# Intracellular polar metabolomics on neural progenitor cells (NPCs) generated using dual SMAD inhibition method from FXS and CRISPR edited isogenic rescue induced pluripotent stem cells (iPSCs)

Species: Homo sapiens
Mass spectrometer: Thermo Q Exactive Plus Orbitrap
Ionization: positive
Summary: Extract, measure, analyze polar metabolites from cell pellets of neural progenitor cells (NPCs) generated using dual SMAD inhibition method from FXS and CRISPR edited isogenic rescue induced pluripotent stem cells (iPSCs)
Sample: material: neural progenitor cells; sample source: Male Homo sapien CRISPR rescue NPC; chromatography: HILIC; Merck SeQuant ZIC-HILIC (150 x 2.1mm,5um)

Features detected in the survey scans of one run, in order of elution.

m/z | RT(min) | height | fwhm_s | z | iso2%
562.155 | 9.80 | 6.9e4 | 10 | - | -
164.128 | 9.80 | 6.7e4 | 44 | - | -
197.128 | 9.80 | 4.7e4 | 20 | - | -
205.082 | 9.82 | 1.0e5 | 13 | - | -
268.118 | 9.82 | 9.5e4 | 13 | - | -
276.155 | 9.82 | 8.4e4 | 13 | - | -
127.050 | 9.82 | 5.3e4 | 27 | - | -
97.029 | 9.85 | 1.8e5 | 7 | - | -
220.009 | 9.85 | 1.1e5 | 7 | - | -
147.092 | 9.85 | 4.7e4 | 7 | - | -
118.061 | 9.87 | 4.9e5 | 11 | - | -
176.118 | 9.87 | 3.3e5 | 10 | - | -
195.106 | 9.87 | 2.5e5 | 150 | - | -
204.123 | 9.87 | 9.5e4 | 19 | - | -
461.187 | 9.87 | 8.3e4 | 11 | - | -
118.091 | 9.87 | 8.1e4 | 11 | - | -
230.150 | 9.87 | 7.9e4 | 27 | - | -
142.097 | 9.87 | 7.6e4 | 16 | - | -
304.300 | 9.87 | 5.4e4 | 9 | - | -
161.071 | 9.87 | 5.1e4 | 26 | - | -
245.059 | 9.90 | 6.3e4 | 14 | - | -
470.143 | 9.90 | 5.7e4 | 11 | - | -
149.092 | 9.92 | 4.3e5 | 76 | - | -
725.926 | 9.92 | 1.7e5 | 14 | - | -
214.099 | 9.92 | 1.4e5 | 30 | - | -
298.114 | 9.92 | 1.1e5 | 10 | - | -
206.102 | 9.92 | 9.3e4 | 90 | - | -
181.001 | 9.92 | 7.9e4 | 10 | - | -
100.025 | 9.92 | 7.7e4 | 24 | - | -
307.032 | 9.92 | 6.8e4 | 10 | - | -
150.055 | 9.92 | 6.1e4 | 27 | - | -
168.102 | 9.92 | 5.6e4 | 11 | - | -
274.971 | 9.92 | 5.2e4 | 6 | - | -
73.085 | 9.92 | 4.5e4 | 36 | - | -
194.085 | 9.94 | 2.5e5 | 92 | - | -
136.056 | 9.94 | 1.5e5 | 6 | - | -
553.061 | 9.94 | 1.2e5 | 16 | - | -
567.062 | 9.94 | 1.1e5 | 11 | - | -
136.076 | 9.94 | 8.4e4 | 69 | - | -
164.070 | 9.94 | 6.0e4 | 37 | - | -
140.107 | 9.94 | 4.3e4 | 10 | - | -
262.050 | 9.97 | 5.9e5 | 16 | - | -
97.029 | 9.97 | 2.9e5 | 11 | - | -
567.969 | 9.97 | 2.1e5 | 17 | - | -
212.084 | 9.97 | 1.4e5 | 21 | - | -
212.105 | 9.97 | 1.3e5 | 20 | - | -
75.057 | 9.97 | 9.1e4 | 14 | - | -
545.950 | 9.97 | 7.5e4 | 11 | - | -
165.070 | 9.97 | 7.0e4 | 13 | - | -
182.024 | 9.97 | 5.7e4 | 13 | - | -
156.102 | 9.97 | 5.3e4 | 16 | - | -
122.060 | 9.97 | 5.1e4 | 9 | - | -
205.155 | 9.99 | 7.2e5 | 14 | 1 | -
546.998 | 9.99 | 4.5e5 | 11 | 1 | 14
176.038 | 9.99 | 2.1e5 | 13 | - | -
100.051 | 9.99 | 2.0e5 | 43 | - | -
188.092 | 9.99 | 1.8e5 | 109 | - | -
551.954 | 9.99 | 1.5e5 | 16 | - | -
586.976 | 9.99 | 1.4e5 | 14 | - | -
91.054 | 9.99 | 1.2e5 | 11 | - | -
347.149 | 9.99 | 1.1e5 | 13 | - | -
143.048 | 9.99 | 7.7e4 | 29 | - | -
184.065 | 9.99 | 7.3e4 | 13 | - | -
180.044 | 9.99 | 6.3e4 | 17 | - | -
212.104 | 10.01 | 1.1e5 | 30 | - | -
281.099 | 10.01 | 5.2e4 | 14 | - | -
139.098 | 10.04 | 1.7e5 | 19 | - | -
618.700 | 10.04 | 1.3e5 | 17 | - | -
766.929 | 10.04 | 1.2e5 | 24 | - | -
191.066 | 10.04 | 1.1e5 | 14 | - | -
319.113 | 10.04 | 1.0e5 | 7 | - | -
215.094 | 10.04 | 6.5e4 | 30 | - | -
274.014 | 10.06 | 1.2e5 | 16 | - | -
348.070 | 10.06 | 1.2e5 | 33 | - | -
303.047 | 10.06 | 1.1e5 | 23 | - | -
94.045 | 10.06 | 1.0e5 | 41 | - | -
75.057 | 10.06 | 6.2e4 | 21 | - | -
156.065 | 10.06 | 5.9e4 | 39 | - | -
103.087 | 10.06 | 5.4e4 | 41 | - | -
137.059 | 10.09 | 5.9e5 | 20 | - | -
706.654 | 10.09 | 5.0e5 | 19 | - | -
712.006 | 10.09 | 2.1e5 | 26 | - | -
538.083 | 10.09 | 1.3e5 | 10 | - | -
766.543 | 10.09 | 1.0e5 | 24 | - | -
200.128 | 10.09 | 1.0e5 | 13 | - | -
118.090 | 10.09 | 9.1e4 | 70 | - | -
143.118 | 10.09 | 5.8e4 | 11 | - | -
617.697 | 10.11 | 7.2e5 | 16 | - | -
823.928 | 10.11 | 3.1e5 | 20 | - | -
766.853 | 10.11 | 2.5e5 | 19 | - | -
711.934 | 10.11 | 1.9e5 | 16 | - | -
988.311 | 10.11 | 1.3e5 | 19 | - | -
830.422 | 10.11 | 1.1e5 | 7 | - | -
78.469 | 10.11 | 7.2e4 | 11 | - | -
118.090 | 10.11 | 6.7e4 | 11 | - | -
232.083 | 10.13 | 4.6e5 | 19 | - | -
166.105 | 10.13 | 2.8e5 | 39 | - | -
167.118 | 10.13 | 2.3e5 | 46 | - | -
766.622 | 10.13 | 1.9e5 | 27 | - | -
123.075 | 10.13 | 1.6e5 | 34 | - | -
767.008 | 10.13 | 1.3e5 | 17 | - | -
191.081 | 10.13 | 1.1e5 | 60 | - | -
987.909 | 10.13 | 9.2e4 | 10 | - | -
261.123 | 10.13 | 8.6e4 | 17 | - | -
180.102 | 10.13 | 7.9e4 | 24 | - | -
163.098 | 10.13 | 7.2e4 | 17 | - | -
166.134 | 10.13 | 6.8e4 | 9 | - | -
712.077 | 10.16 | 2.8e5 | 17 | - | -
618.574 | 10.16 | 2.2e5 | 17 | - | -
766.774 | 10.16 | 1.9e5 | 24 | - | -
767.084 | 10.16 | 1.3e5 | 23 | - | -
712.364 | 10.16 | 9.3e4 | 21 | - | -
78.453 | 10.16 | 8.4e4 | 10 | - | -
207.005 | 10.16 | 7.7e4 | 7 | - | -
243.026 | 10.16 | 6.9e4 | 7 | - | -
333.058 | 10.16 | 6.7e4 | 9 | - | -
72.045 | 10.16 | 6.6e4 | 13 | - | -
706.511 | 10.18 | 7.5e5 | 17 | - | -
618.449 | 10.18 | 6.3e5 | 14 | - | -
744.082 | 10.18 | 3.8e5 | 13 | 1 | -
830.505 | 10.18 | 1.9e5 | 19 | - | -
225.016 | 10.18 | 1.3e5 | 10 | - | -
123.092 | 10.18 | 1.3e5 | 70 | - | -
375.114 | 10.18 | 9.3e4 | 7 | - | -
372.544 | 10.18 | 8.0e4 | 9 | - | -
167.154 | 10.18 | 6.9e4 | 33 | - | -
136.097 | 10.18 | 6.3e4 | 233 | - | -
163.133 | 10.18 | 5.8e4 | 7 | - | -
705.795 | 10.21 | 4.7e5 | 16 | 1 | -
823.426 | 10.21 | 3.5e5 | 19 | 3 | -
830.756 | 10.21 | 2.8e5 | 9 | - | -
766.698 | 10.21 | 2.1e5 | 26 | - | -
127.039 | 10.21 | 2.0e5 | 14 | - | -
988.110 | 10.21 | 1.4e5 | 9 | - | -
440.152 | 10.21 | 1.2e5 | 10 | - | -
216.087 | 10.21 | 8.7e4 | 63 | - | -
427.095 | 10.23 | 6.0e5 | 11 | 1 | -
241.082 | 10.23 | 5.2e5 | 11 | - | -
343.053 | 10.23 | 4.9e5 | 11 | 1 | -
88.040 | 10.23 | 2.7e5 | 10 | - | -
823.259 | 10.23 | 2.4e5 | 7 | 3 | -
366.150 | 10.23 | 2.2e5 | 11 | - | -
824.262 | 10.23 | 1.5e5 | 16 | - | -
830.673 | 10.23 | 1.5e5 | 26 | - | -
830.589 | 10.23 | 1.4e5 | 20 | - | -
210.087 | 10.23 | 1.3e5 | 21 | - | -
76.274 | 10.23 | 1.0e5 | 9 | - | -
392.166 | 10.23 | 9.9e4 | 10 | - | -
475.203 | 10.23 | 8.3e4 | 9 | - | -
154.050 | 10.23 | 8.2e4 | 14 | - | -
425.044 | 10.23 | 8.2e4 | 7 | - | -
157.061 | 10.23 | 7.8e4 | 16 | - | -
210.112 | 10.23 | 6.0e4 | 17 | - | -
109.029 | 10.23 | 6.0e4 | 9 | - | -
269.077 | 10.25 | 6.2e5 | 10 | - | -
263.087 | 10.25 | 5.5e5 | 11 | - | -
426.171 | 10.25 | 2.4e5 | 11 | - | -
277.103 | 10.25 | 2.1e5 | 10 | - | -
245.077 | 10.25 | 1.8e5 | 10 | - | -
171.076 | 10.25 | 1.5e5 | 19 | - | -
195.076 | 10.25 | 1.5e5 | 11 | - | -
681.356 | 10.25 | 1.5e5 | 10 | - | -
136.039 | 10.25 | 1.4e5 | 11 | - | -
408.160 | 10.25 | 1.4e5 | 13 | - | -
368.093 | 10.25 | 1.2e5 | 13 | - | -
149.057 | 10.25 | 9.4e4 | 6 | - | -
446.116 | 10.25 | 8.5e4 | 7 | - | -
223.071 | 10.25 | 7.9e4 | 6 | - | -
119.084 | 10.25 | 7.7e4 | 81 | - | -
82.066 | 10.25 | 7.3e4 | 27 | - | -
681.211 | 10.28 | 1.5e5 | 10 | - | -
91.055 | 10.28 | 9.8e4 | 27 | - | -
404.202 | 10.28 | 9.2e4 | 11 | - | -
112.040 | 10.28 | 6.2e4 | 16 | - | -
239.149 | 10.28 | 5.3e4 | 11 | - | -
712.220 | 10.30 | 8.7e4 | 40 | - | -
179.081 | 10.30 | 7.4e4 | 184 | - | -
245.059 | 10.30 | 7.1e4 | 14 | - | -
664.605 | 10.30 | 6.2e4 | 11 | - | -
247.106 | 10.30 | 5.8e4 | 9 | - | -
183.113 | 10.32 | 5.8e5 | 40 | - | -
162.103 | 10.32 | 2.6e5 | 30 | - | -
163.087 | 10.32 | 2.1e5 | 42 | - | -
135.092 | 10.32 | 1.7e5 | 36 | - | -
147.092 | 10.32 | 1.5e5 | 13 | - | -
149.107 | 10.32 | 1.1e5 | 43 | - | -
681.067 | 10.32 | 7.8e4 | 11 | - | -
260.139 | 10.32 | 6.4e4 | 10 | - | -
404.025 | 10.35 | 2.1e5 | 13 | - | -
142.948 | 10.35 | 6.0e4 | 23 | - | -
176.071 | 10.35 | 5.9e4 | 9 | - | -
290.145 | 10.37 | 1.2e5 | 11 | - | -
262.139 | 10.37 | 8.5e4 | 7 | - | -
186.196 | 10.37 | 5.7e4 | 17 | - | -
187.144 | 10.37 | 5.7e4 | 26 | - | -
156.138 | 10.37 | 5.0e4 | 24 | - | -
336.140 | 10.40 | 2.3e5 | 10 | - | -
291.082 | 10.40 | 2.0e5 | 10 | - | -
222.112 | 10.40 | 7.9e4 | 10 | - | -
75.057 | 10.40 | 6.2e4 | 12 | - | -
